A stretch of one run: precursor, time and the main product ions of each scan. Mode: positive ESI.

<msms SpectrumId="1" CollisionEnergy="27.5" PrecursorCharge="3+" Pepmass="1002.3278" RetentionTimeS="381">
<mz_values>221.1382 239.1513 279.4839 283.1770 298.8858 309.2798 309.3147 310.2823 343.6132 353.3077 677.1168 847.3176</mz_values>
<intensity_values>25 31 26 34 24 999 53 139 26 33 35 46</intensity_values>
</msms>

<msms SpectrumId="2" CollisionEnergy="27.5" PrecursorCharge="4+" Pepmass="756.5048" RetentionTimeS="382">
<mz_values>253.9941 303.8707 309.2791 310.2833 356.6662 360.8221 451.2927 541.7675 604.1187 688.0402 902.3063 1274.8997</mz_values>
<intensity_values>116 119 999 232 110 113 122 141 168 146 135 160</intensity_values>
</msms>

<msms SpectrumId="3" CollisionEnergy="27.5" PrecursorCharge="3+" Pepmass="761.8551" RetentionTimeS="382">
<mz_values>184.0741 188.9611 194.5479 223.0438 241.1059 307.2654 309.2790 310.2832 502.5773 1549.4016 1979.7483</mz_values>
<intensity_values>535 152 123 126 132 424 999 382 237 229 205</intensity_values>
</msms>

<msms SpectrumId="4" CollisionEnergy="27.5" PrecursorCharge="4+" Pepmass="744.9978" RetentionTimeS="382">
<mz_values>212.7817 261.9842 271.6107 309.2785 434.2480 539.4094 1354.2892 2107.9875</mz_values>
<intensity_values>155 148 151 999 183 200 212 268</intensity_values>
</msms>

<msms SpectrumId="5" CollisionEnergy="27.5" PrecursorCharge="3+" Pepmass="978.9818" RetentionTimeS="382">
<mz_values>239.8365 252.0364 255.0691 283.2641 296.4062 309.2790 462.4876 513.2516 663.5406 1384.0176 2508.0015</mz_values>
<intensity_values>149 154 145 543 158 999 182 223 242 249 260</intensity_values>
</msms>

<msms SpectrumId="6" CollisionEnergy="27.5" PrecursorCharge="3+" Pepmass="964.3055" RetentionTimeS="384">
<mz_values>283.2639 284.5005 309.2795 310.2818 419.9735 436.6663 443.8578 545.1971 706.1119 1863.3234</mz_values>
<intensity_values>571 167 999 270 178 196 215 224 226 256</intensity_values>
</msms>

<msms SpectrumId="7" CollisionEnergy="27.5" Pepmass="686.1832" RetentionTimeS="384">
<mz_values>65.9298 91.0580 91.9514 223.0641 225.0437 281.0530 285.0110 299.0304 299.0609 355.0707 359.0308 391.6607 454.7666 499.4643 547.2996</mz_values>
<intensity_values>115 301 604 649 188 171 191 208 773 999 235 135 131 158 160</intensity_values>
</msms>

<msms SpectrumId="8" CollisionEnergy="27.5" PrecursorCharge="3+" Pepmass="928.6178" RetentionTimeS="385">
<mz_values>265.2496 283.1760 287.2603 309.2794 310.2829 388.9154 1494.0334 1592.8745</mz_values>
<intensity_values>21 35 23 999 167 24 34 37</intensity_values>
</msms>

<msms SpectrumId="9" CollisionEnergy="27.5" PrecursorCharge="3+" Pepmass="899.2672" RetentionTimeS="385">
<mz_values>283.3669 299.7591 309.2795 310.2829 379.2360 425.0568 516.2584 541.9152 1591.0818 1860.9010 2354.5757</mz_values>
<intensity_values>23 22 999 165 28 27 34 32 33 35 43</intensity_values>
</msms>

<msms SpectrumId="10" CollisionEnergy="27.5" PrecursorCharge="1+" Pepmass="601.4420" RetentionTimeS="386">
<mz_values>51.0390 91.9527 168.8473 393.4778 601.4435</mz_values>
<intensity_values>59 260 68 85 999</intensity_values>
</msms>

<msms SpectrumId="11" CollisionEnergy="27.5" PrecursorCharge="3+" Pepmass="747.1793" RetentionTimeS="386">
<mz_values>177.1119 184.0742 241.8107 307.2639 309.2797 310.2854 381.1930 422.1597 564.4911 662.4406</mz_values>
<intensity_values>174 292 101 250 999 178 138 121 157 238</intensity_values>
</msms>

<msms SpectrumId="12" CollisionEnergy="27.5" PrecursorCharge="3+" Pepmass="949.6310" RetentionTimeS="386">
<mz_values>251.9389 283.2647 291.3878 309.2801 457.0937 808.2313 834.8196 856.0899 2380.3740 2553.2791</mz_values>
<intensity_values>213 690 206 999 209 277 282 274 343 338</intensity_values>
</msms>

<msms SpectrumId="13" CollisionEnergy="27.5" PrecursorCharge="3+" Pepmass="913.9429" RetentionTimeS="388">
<mz_values>305.2943 309.2794 310.2820 468.3438 551.9536 2094.0771</mz_values>
<intensity_values>30 999 145 33 38 45</intensity_values>
</msms>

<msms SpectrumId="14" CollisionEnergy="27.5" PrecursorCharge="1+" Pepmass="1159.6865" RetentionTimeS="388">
<mz_values>91.9491 91.9553 101.9611 139.0171 179.0348 414.8218 440.0735 490.2270 573.7014 782.1260 1159.6907</mz_values>
<intensity_values>999 353 248 242 242 272 262 250 284 294 457</intensity_values>
</msms>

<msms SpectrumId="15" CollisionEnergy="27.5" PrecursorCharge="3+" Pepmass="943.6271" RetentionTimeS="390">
<mz_values>283.1779 309.2795 310.2830 324.0053 327.2027 482.2562 547.6408 620.4333 696.5084 875.4709 2021.8883 2142.3838 2625.6467</mz_values>
<intensity_values>23 999 189 31 28 25 24 34 31 50 34 31 33</intensity_values>
</msms>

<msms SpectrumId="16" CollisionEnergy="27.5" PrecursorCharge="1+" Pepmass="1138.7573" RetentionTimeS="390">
<mz_values>91.9480 91.9536 181.9305 189.8244 223.7778 270.8370 563.2261 619.2858 658.1299 675.3607 781.4613 1110.4614</mz_values>
<intensity_values>767 999 355 358 433 453 729 400 398 477 401 444</intensity_values>
</msms>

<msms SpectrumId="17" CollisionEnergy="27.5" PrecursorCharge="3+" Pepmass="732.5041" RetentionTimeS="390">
<mz_values>184.0736 207.7740 307.2639 309.2793 591.6452 620.4295 911.8857 1691.1167</mz_values>
<intensity_values>433 109 548 999 142 665 176 198</intensity_values>
</msms>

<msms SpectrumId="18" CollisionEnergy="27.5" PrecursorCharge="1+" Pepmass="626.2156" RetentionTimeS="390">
<mz_values>91.9503 98.0448 176.9780 247.1992 339.2905 594.5071 608.2252</mz_values>
<intensity_values>999 242 289 235 298 282 269</intensity_values>
</msms>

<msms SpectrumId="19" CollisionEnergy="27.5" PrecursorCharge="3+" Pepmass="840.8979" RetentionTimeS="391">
<mz_values>177.1127 184.0735 194.0557 201.3227 309.2784 310.2846 316.3651 325.7951 348.6233 537.4918 657.5327 1206.3359 1336.2344 1367.0939 2401.9666</mz_values>
<intensity_values>161 211 118 107 999 257 151 159 162 169 155 185 182 165 206</intensity_values>
</msms>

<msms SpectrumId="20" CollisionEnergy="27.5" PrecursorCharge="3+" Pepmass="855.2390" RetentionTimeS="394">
<mz_values>184.0738 230.9478 309.2792 310.2840 335.0004 339.7096 396.8104 615.7856 617.8730 808.1595 1572.7499</mz_values>
<intensity_values>81 58 999 216 76 82 80 86 75 91 105</intensity_values>
</msms>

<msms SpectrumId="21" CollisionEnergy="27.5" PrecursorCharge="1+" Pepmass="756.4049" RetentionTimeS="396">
<mz_values>89.0601 91.9487 91.9545 127.0103 133.0860 147.8871 184.0746 208.0836 232.7669 268.9646 309.2779 620.4308</mz_values>
<intensity_values>201 200 172 70 173 84 127 80 92 98 120 999</intensity_values>
</msms>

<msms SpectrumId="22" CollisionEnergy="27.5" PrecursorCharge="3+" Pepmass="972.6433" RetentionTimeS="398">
<mz_values>309.2796 310.2825 744.3620 1429.6566 1510.7509</mz_values>
<intensity_values>999 167 87 97 91</intensity_values>
</msms>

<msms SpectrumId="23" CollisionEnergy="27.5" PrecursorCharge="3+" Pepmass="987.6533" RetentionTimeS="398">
<mz_values>258.2169 309.2802 310.2829 1293.4390 2818.8706</mz_values>
<intensity_values>83 999 210 128 186</intensity_values>
</msms>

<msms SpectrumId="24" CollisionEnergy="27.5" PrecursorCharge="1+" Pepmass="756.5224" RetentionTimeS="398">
<mz_values>56.0272 57.0663 89.0600 91.9498 184.0745 309.2791 310.2209 562.5899 620.4288 756.5256</mz_values>
<intensity_values>105 105 199 396 484 156 169 169 958 999</intensity_values>
</msms>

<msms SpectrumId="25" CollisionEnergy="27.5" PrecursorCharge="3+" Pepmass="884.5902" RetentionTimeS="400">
<mz_values>287.1479 309.2794 310.2829 379.8982 494.9630 650.5115 1361.9402 1540.1903</mz_values>
<intensity_values>50 999 137 44 50 53 53 50</intensity_values>
</msms>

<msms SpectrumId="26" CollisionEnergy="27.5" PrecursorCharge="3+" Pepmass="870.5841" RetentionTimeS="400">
<mz_values>234.2011 239.1483 244.5765 309.2798 310.2837 722.2678 859.6835 1156.7961</mz_values>
<intensity_values>56 77 63 999 210 83 86 83</intensity_values>
</msms>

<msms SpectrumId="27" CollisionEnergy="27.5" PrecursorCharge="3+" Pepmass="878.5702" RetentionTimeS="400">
<mz_values>184.0740 309.2808 1123.7173 1614.9622</mz_values>
<intensity_values>999 56 27 31</intensity_values>
</msms>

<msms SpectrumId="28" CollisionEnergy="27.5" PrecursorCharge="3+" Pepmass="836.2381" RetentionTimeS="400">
<mz_values>184.0737 201.9719 290.2076 302.5713 309.2799 310.2832 328.7310 413.4920 496.3703 916.5983 1229.1902</mz_values>
<intensity_values>115 50 55 62 999 249 65 59 62 88 83</intensity_values>
</msms>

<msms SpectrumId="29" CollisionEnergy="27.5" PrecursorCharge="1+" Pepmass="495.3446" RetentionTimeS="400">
<mz_values>91.9499 150.0636 265.0834 267.2522 375.4279</mz_values>
<intensity_values>999 537 597 521 569</intensity_values>
</msms>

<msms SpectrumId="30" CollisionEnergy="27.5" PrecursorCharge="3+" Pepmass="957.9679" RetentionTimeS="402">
<mz_values>281.2266 297.2823 307.2672 309.2795 310.2836 311.2925 317.3654 345.6137 952.3214 1153.2592 1434.1364</mz_values>
<intensity_values>50 52 75 999 196 57 49 56 67 87 71</intensity_values>
</msms>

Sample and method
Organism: Mus musculus
Instrument: Thermo Q Exactive Orbitrap
Study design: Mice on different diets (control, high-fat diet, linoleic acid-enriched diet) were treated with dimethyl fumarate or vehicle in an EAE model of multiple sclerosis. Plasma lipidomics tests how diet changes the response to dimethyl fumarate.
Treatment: dimethyl fumarate
Material: blood plasma
Medium: linoleic acid-enriched diet
Sample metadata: diet: LA; sample source: Plasma
Study: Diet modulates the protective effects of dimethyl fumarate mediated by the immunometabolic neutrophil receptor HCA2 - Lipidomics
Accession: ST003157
